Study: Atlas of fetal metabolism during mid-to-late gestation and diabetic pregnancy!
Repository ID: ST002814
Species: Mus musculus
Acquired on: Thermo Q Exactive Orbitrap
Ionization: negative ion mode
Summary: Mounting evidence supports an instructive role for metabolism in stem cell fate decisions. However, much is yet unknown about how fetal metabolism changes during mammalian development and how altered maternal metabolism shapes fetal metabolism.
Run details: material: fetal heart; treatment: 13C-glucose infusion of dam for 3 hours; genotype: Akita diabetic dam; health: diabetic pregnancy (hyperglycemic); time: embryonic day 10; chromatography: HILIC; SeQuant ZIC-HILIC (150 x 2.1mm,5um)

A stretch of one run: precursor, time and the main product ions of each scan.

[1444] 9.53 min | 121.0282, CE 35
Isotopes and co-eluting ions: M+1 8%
MZ | 77.0381 | 93.0332 | 94.9916 | 121.0282
Int. | 34 | 95 | 51 | 999

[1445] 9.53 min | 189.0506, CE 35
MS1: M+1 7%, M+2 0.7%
MZ | 56.9944 | 71.0123 | 73.0393 | 74.0233 | 88.0390 | 101.0706 | 115.0023 | 127.0499 | 145.0397 | 145.0605 | 171.0398 | 189.0506
Int. | 158 | 96 | 999 | 509 | 515 | 72 | 270 | 41 | 66 | 503 | 50 | 140

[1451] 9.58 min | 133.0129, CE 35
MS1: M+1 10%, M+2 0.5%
MZ | 71.0125 | 72.9917 | 89.0230 | 90.9700 | 115.0024 | 133.0129
Int. | 440 | 87 | 59 | 69 | 999 | 402

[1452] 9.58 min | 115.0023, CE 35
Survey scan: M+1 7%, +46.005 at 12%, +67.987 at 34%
MZ | 68.9943 | 71.0124 | 71.0489 | 115.0026
Int. | 93 | 999 | 42 | 124

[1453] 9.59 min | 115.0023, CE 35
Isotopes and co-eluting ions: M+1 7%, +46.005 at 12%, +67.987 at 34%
MZ | 60.9917 | 72.9683 | 73.0281 | 74.9925 | 76.9578 | 90.9701 | 99.0074 | 99.9242
Int. | 999 | 459 | 750 | 525 | 47 | 117 | 61 | 76

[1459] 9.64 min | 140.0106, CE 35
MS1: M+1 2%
MZ | 78.9576 | 96.0191 | 140.0102
Int. | 999 | 63 | 85

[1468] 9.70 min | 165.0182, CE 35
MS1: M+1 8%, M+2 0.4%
MZ | 60.9917 | 68.9944 | 79.9559 | 87.0073 | 122.9662 | 140.9768
Int. | 68 | 999 | 114 | 46 | 271 | 140

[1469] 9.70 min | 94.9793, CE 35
MZ | 76.9686 | 94.9792
Int. | 999 | 682

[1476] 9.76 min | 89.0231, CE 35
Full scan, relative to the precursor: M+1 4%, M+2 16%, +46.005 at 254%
MZ | 59.0124 | 60.0555 | 63.0291 | 74.9894 | 75.9607
Int. | 188 | 86 | 88 | 999 | 180

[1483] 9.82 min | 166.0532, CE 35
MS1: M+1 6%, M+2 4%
MZ | 79.9559 | 80.9637 | 122.0314 | 166.0530
Int. | 332 | 28 | 16 | 999

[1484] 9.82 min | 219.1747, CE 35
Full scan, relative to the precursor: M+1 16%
MZ | 122.9055 | 219.1747
Int. | 8 | 999

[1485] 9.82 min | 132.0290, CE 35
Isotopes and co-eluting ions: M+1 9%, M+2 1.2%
MZ | 71.0124 | 88.0390 | 114.0185 | 115.0025 | 132.0288
Int. | 143 | 999 | 49 | 262 | 444
